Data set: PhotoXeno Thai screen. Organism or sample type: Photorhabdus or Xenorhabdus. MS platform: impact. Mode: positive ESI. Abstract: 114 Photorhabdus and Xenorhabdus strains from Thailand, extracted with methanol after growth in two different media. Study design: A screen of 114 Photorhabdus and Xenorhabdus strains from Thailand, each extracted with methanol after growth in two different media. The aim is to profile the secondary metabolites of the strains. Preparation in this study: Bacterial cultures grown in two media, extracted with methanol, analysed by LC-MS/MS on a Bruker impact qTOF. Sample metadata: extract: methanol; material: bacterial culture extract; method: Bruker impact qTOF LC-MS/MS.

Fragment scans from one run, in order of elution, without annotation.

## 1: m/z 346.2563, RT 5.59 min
100.111	79
101.114	7
112.086	26
114.090	50
128.106	33
141.113	9
142.085	100
143.088	6
156.101	52
157.105	5
164.145	6
185.164	43
186.167	4
199.180	14
202.191	6
210.149	11
213.160	45
214.162	6
225.170	5
227.175	38
228.178	6
239.186	17
240.189	4
241.192	12
244.212	18
258.229	17
269.186	8
290.725	12
291.226	5
298.234	6
326.243	54
327.247	9
340.259	56
341.262	9

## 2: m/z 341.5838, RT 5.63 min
100.111	100
101.114	8
114.090	4
128.106	10
142.085	7
156.101	15
164.145	7
199.180	6
202.191	28
210.149	7
216.207	7
224.164	13
227.175	12
234.183	9
241.191	40
297.733	41
298.235	14

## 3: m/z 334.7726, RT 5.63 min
100.111	100
101.113	6
114.091	14
128.106	13
129.102	14
142.086	12
156.101	11
157.137	8
185.164	7
196.133	4
199.180	5
210.148	13
213.160	6
216.207	15
227.176	29
234.183	7
290.726	7
326.244	8

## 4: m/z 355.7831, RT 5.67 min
100.111	100
101.114	6
112.086	12
114.090	50
128.106	70
129.109	5
141.113	9
142.085	51
156.101	64
157.105	5
185.165	14
199.180	18
210.149	5
213.160	12
224.164	5
227.176	23
239.186	5
241.191	9
244.213	29
258.229	8
269.186	6
340.259	23
354.275	21
355.786	17

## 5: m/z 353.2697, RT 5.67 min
100.111	100
101.114	7
112.086	14
114.090	50
128.106	71
129.109	5
141.113	8
142.085	51
143.089	4
156.101	63
157.105	5
185.165	12
199.180	16
210.148	5
213.159	12
224.164	5
227.176	22
239.186	7
241.192	9
244.213	24
258.228	10
269.186	5
326.243	4
340.259	22
341.262	4

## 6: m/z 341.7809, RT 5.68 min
100.111	100
101.114	7
114.090	5
128.106	10
142.086	4
156.101	9
157.137	5
199.180	5
210.149	6
216.207	11
224.164	7
227.175	7
234.183	14
241.191	6
297.733	7
340.259	19

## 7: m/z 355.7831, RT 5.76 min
100.111	100
101.114	6
112.085	6
114.090	47
128.106	53
141.113	9
142.085	50
156.101	49
157.105	4
185.165	19
199.180	11
210.149	5
213.160	15
227.175	20
241.198	6
244.213	7
258.229	28
269.186	6
340.259	29
341.262	5
354.276	8
355.786	16

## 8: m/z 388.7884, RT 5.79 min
100.111	12
112.086	20
114.090	55
115.088	4
128.106	6
129.102	20
142.085	100
143.089	8
156.102	8
171.149	17
185.164	13
196.133	11
199.144	9
213.160	21
220.167	22
225.171	15
227.176	13
244.213	5
255.170	16
257.197	5
276.710	19
277.211	8
312.228	19
326.244	36
327.247	7
333.252	16
333.753	6
340.259	16
357.298	5
365.952	11
366.288	5
370.289	8
378.284	11
378.787	6
385.291	7

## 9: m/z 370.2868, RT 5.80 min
97.100	2
129.101	14
130.104	1
257.197	5
289.216	1
294.279	1
294.892	6
295.226	2
312.289	2
358.945	3
364.286	24
364.953	7
365.286	2
366.286	1
368.266	1
370.290	100

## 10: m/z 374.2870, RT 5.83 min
129.101	24
142.085	6
185.165	4
213.159	6
257.197	7
294.892	8
295.226	6
358.945	5
364.286	26
364.954	21
365.286	5
370.290	100
370.958	76
371.293	15
374.290	11

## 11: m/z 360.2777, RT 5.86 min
100.111	100
101.114	6
112.086	12
114.090	14
128.106	57
141.113	4
142.085	14
156.101	56
157.105	4
199.180	14
224.164	7
227.176	14
239.186	7
241.191	12
244.213	10
258.229	8
340.259	5
354.275	19

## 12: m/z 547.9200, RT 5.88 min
115.086	1
129.101	7
243.182	1
257.197	2
312.290	3
313.292	1
369.771	1
371.276	1
378.284	3
378.786	1
385.291	1
434.826	1
499.370	1
513.387	1
538.917	3
539.415	4
539.915	2
547.923	100

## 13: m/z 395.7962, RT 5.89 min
95.059	4
100.111	68
101.114	4
112.086	36
114.090	57
128.106	17
129.102	5
142.085	100
143.089	8
156.101	32
185.165	22
196.133	13
210.149	11
213.160	29
220.167	19
225.170	29
226.174	4
227.175	37
241.191	6
255.170	14
269.186	8
283.717	43
284.219	15
289.723	5
326.243	45
327.246	9
340.259	78
340.761	13
341.263	12
354.274	12
357.296	5
365.952	6
395.799	6

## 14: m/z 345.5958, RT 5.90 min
100.111	100
101.114	6
128.106	6
156.101	10
164.145	6
199.181	5
216.207	25
224.164	13
227.175	6
241.191	32
304.741	28
305.242	12

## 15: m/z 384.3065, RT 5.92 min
100.111	100
101.114	7
114.090	24
128.106	13
129.103	6
142.086	41
150.129	10
156.101	18
185.164	14
196.133	15
202.191	50
203.195	5
210.149	22
213.160	22
220.167	28
227.175	65
228.178	5
241.191	6
255.170	5
269.186	5
283.718	95
284.219	30
284.720	6
326.244	60
327.247	11
340.259	95
340.761	24
341.262	12
354.276	7

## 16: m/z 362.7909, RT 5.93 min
100.111	100
101.114	6
112.086	4
114.090	20
128.106	69
129.107	5
141.113	8
142.085	20
156.101	63
157.105	5
185.165	10
199.180	15
213.159	7
224.164	4
227.175	18
241.195	8
258.228	31
259.231	4
283.201	4
340.259	15
354.275	20
362.794	18

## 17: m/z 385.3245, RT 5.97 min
100.111	100
101.114	6
114.090	55
128.106	20
142.085	35
150.129	20
151.086	9
156.101	11
157.137	8
185.164	18
196.133	13
199.180	6
202.191	18
210.149	25
213.159	21
227.175	45
283.717	20
284.219	7
326.243	52
327.246	9
340.259	22

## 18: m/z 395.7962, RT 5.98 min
100.111	15
112.086	21
114.090	56
128.106	5
142.085	100
143.089	7
156.101	9
185.164	24
196.133	10
210.148	5
213.159	32
220.167	10
225.171	9
227.175	22
239.186	7
244.213	6
255.170	15
269.186	4
276.709	11
283.717	12
284.219	4
292.236	6
326.243	67
327.246	12
340.259	36
340.761	7
341.262	6
354.275	7
357.297	9

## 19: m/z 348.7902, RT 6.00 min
100.111	100
101.114	7
128.106	14
129.101	6
156.101	12
164.145	6
199.180	6
216.207	14
224.164	10
227.175	5
241.191	18
304.741	6

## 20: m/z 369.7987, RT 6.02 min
100.111	100
101.114	6
112.086	4
128.106	41
156.101	35
199.180	5
213.196	5
241.192	10
258.228	9
354.275	5
368.290	10
369.801	8

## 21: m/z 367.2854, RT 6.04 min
100.111	100
101.114	7
112.086	4
128.106	54
129.109	4
141.113	4
156.101	48
199.180	10
224.164	5
227.175	6
241.192	11
258.228	17
283.201	4
354.275	10

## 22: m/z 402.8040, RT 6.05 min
100.111	100
101.114	6
112.086	13
114.090	49
128.106	31
141.113	4
142.085	78
143.089	6
156.101	43
185.165	29
199.180	5
210.148	8
213.159	33
225.171	10
227.175	19
234.183	4
241.191	5
244.213	12
255.170	10
269.186	10
290.725	13
291.227	4
299.244	8
326.243	38
327.247	7
340.259	42
341.262	7
347.267	11
347.769	5
354.275	9
357.297	9
371.313	8

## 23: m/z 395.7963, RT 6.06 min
100.111	100
101.114	18
112.086	14
114.090	49
120.080	15
128.106	15
129.102	13
142.085	81
150.129	8
156.101	19
157.137	10
171.149	10
185.165	20
196.133	9
202.191	21
203.195	9
210.149	14
213.159	28
220.168	13
227.175	26
239.187	10
255.170	9
269.186	9
276.709	13
290.725	10
291.227	40
291.728	15
312.228	11
326.244	57
327.246	19
340.259	42
341.262	16
347.769	24
348.271	13
354.274	9
394.296	22

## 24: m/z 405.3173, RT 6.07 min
100.111	100
101.114	7
112.086	10
114.090	52
128.106	33
141.113	5
142.085	86
143.089	6
156.101	45
185.165	34
196.133	4
199.180	5
210.149	7
213.159	39
214.163	4
225.170	8
227.176	17
241.191	4
244.213	14
255.170	10
269.186	12
290.725	9
299.244	11
326.243	47
327.247	8
340.259	44
341.262	7
347.267	8
354.275	10
357.297	10
371.312	11
405.320	16

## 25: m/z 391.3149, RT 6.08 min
100.111	100
101.114	6
114.090	8
120.080	4
128.106	9
142.085	14
156.101	15
157.137	5
185.164	8
202.191	38
203.194	4
210.149	16
213.159	10
224.165	9
227.175	31
234.183	30
290.725	67
291.227	21
291.728	4
326.243	24
327.247	5
340.259	39
341.262	7
347.267	46
347.769	20
348.269	4
354.275	5

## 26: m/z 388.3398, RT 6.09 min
100.111	100
101.114	6
114.090	10
128.106	10
142.085	16
156.101	15
157.137	6
185.164	8
196.133	4
202.191	35
203.194	4
210.149	15
213.159	11
224.164	8
227.175	32
234.183	31
290.725	65
291.227	25
326.243	24
327.246	5
340.259	40
341.262	8
347.267	44
347.769	21
348.270	4
354.275	7

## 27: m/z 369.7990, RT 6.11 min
100.111	100
101.114	6
128.106	54
141.113	5
156.101	50
199.180	14
227.175	11
241.193	7
258.228	21
283.201	4
354.275	17
368.291	6
369.802	13

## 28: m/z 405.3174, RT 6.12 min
100.111	100
101.114	6
112.086	18
114.090	56
128.106	35
141.113	5
142.085	93
143.089	7
156.101	50
185.165	34
196.133	7
199.180	7
210.149	9
213.159	39
214.163	4
220.168	5
225.171	7
227.175	24
239.186	6
241.191	7
244.213	13
255.170	10
269.186	14
283.717	11
290.725	8
299.244	12
326.243	58
327.247	10
340.259	47
341.263	9
347.267	14
347.769	5
354.275	19
357.297	8
371.312	12
405.320	17

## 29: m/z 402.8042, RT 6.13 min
100.111	100
101.114	7
112.086	23
114.090	56
128.106	35
141.113	5
142.085	99
143.089	7
156.101	50
185.165	32
196.133	7
199.180	7
210.148	11
213.159	39
220.167	8
225.171	7
227.175	27
239.186	10
241.191	7
244.213	11
255.170	11
269.186	14
283.718	16
284.219	5
290.725	9
299.244	11
326.243	58
327.247	10
340.259	47
341.262	8
347.267	19
347.769	8
354.275	19
355.278	4
357.297	7
371.312	11

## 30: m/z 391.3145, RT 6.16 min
100.111	100
101.114	7
114.090	13
128.106	10
142.085	27
150.129	4
156.101	13
157.137	6
165.102	6
185.165	7
196.133	15
199.180	6
202.191	11
210.149	14
213.160	12
216.207	30
217.210	4
220.167	28
227.175	46
234.183	12
283.718	65
284.219	20
284.720	4
290.725	22
291.227	8
326.243	29
327.246	6
340.259	40
341.262	8
347.267	51
347.769	21
348.270	5
354.275	12
378.327	5
386.838	9

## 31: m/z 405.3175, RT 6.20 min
100.111	29
112.086	8
114.090	66
115.093	4
128.106	19
141.113	5
142.085	100
143.089	7
156.101	27
185.165	21
196.133	5
199.180	19
210.149	6
213.160	24
227.175	27
244.213	12
255.170	15
269.186	8
283.718	5
292.236	5
299.244	7
326.243	43
327.246	8
340.259	55
341.262	10
347.267	4
354.275	11
357.297	19
405.320	17

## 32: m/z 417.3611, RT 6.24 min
100.111	100
101.114	21
102.067	8
114.090	27
115.091	6
118.068	18
124.080	7
128.106	26
129.102	20
133.085	15
142.086	40
143.089	9
149.022	9
156.101	31
157.104	8
185.165	10
199.180	6
213.159	11
217.136	7
219.113	18
227.177	8
244.214	6
269.185	9
340.258	14
341.262	11
342.267	7
354.275	8
358.215	9
371.312	7
399.846	8
404.955	12
405.287	9
408.359	15
408.858	9
413.331	8
417.363	23

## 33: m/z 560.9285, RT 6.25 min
95.047	6
100.111	6
111.041	6
113.058	6
129.102	13
131.069	8
133.085	87
144.076	11
145.074	5
155.069	5
156.101	4
159.092	7
175.097	7
177.112	24
188.102	12
221.137	7
261.132	5
305.156	5
326.245	8
340.260	7
349.183	8
370.290	6
374.290	10
374.958	10
378.286	5
378.962	5
385.294	6
393.207	8
437.237	11
481.260	8
484.396	5
525.289	10
558.376	5
558.872	5
559.378	6
560.930	100

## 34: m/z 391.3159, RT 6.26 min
100.111	100
101.114	7
114.090	10
128.106	17
142.086	15
150.129	6
156.101	22
185.165	7
199.180	5
210.149	22
213.159	12
216.207	29
227.175	52
234.183	5
241.191	5
269.186	4
283.717	65
284.219	20
284.720	4
290.725	7
300.239	5
326.243	53
327.247	9
340.259	12
347.267	41
347.769	17
348.270	4
354.275	7

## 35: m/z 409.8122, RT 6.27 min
100.111	100
101.114	7
112.086	5
114.090	21
128.106	24
142.086	32
156.101	32
185.165	14
199.180	6
210.149	5
213.160	14
227.175	12
244.213	6
269.186	9
306.252	5
340.259	37
341.262	7
354.275	15
371.313	10

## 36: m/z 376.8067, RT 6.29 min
100.111	100
101.114	6
128.106	23
156.101	21
213.196	6
241.192	8
258.229	8
368.290	8
376.810	8

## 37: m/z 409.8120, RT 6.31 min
100.111	100
101.114	7
114.090	27
128.106	51
141.113	5
142.085	44
156.101	68
157.105	5
185.165	29
199.180	6
210.149	6
213.160	32
227.176	12
241.191	5
244.213	13
255.170	4
269.186	12
306.252	11
326.244	32
327.247	6
340.259	41
341.262	8
354.275	12
357.297	8
368.291	6
371.312	16

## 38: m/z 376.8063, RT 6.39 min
100.111	100
101.114	6
128.106	23
156.101	22
213.196	6
241.192	8
258.228	8
368.290	9
376.809	9

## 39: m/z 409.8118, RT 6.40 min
100.111	100
101.114	6
112.086	11
114.090	52
128.106	42
141.113	6
142.085	84
143.089	6
156.101	61
157.105	5
185.165	30
199.180	14
210.148	8
213.159	35
224.164	5
227.175	25
234.183	4
239.186	7
241.191	7
244.213	4
255.170	6
258.229	11
269.186	12
283.201	6
290.725	10
299.244	5
306.252	11
326.243	50
327.247	8
340.259	51
341.262	9
354.275	30
355.278	5
368.290	6
371.312	11
385.328	10

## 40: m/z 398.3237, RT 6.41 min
100.111	100
101.114	6
114.090	4
128.106	9
142.085	9
156.101	14
210.149	11
213.160	7
216.207	25
224.164	8
227.175	22
234.183	21
241.191	4
290.725	50
291.227	16
297.733	4
326.243	17
340.259	28
341.263	5
354.275	40
354.776	15
355.278	5
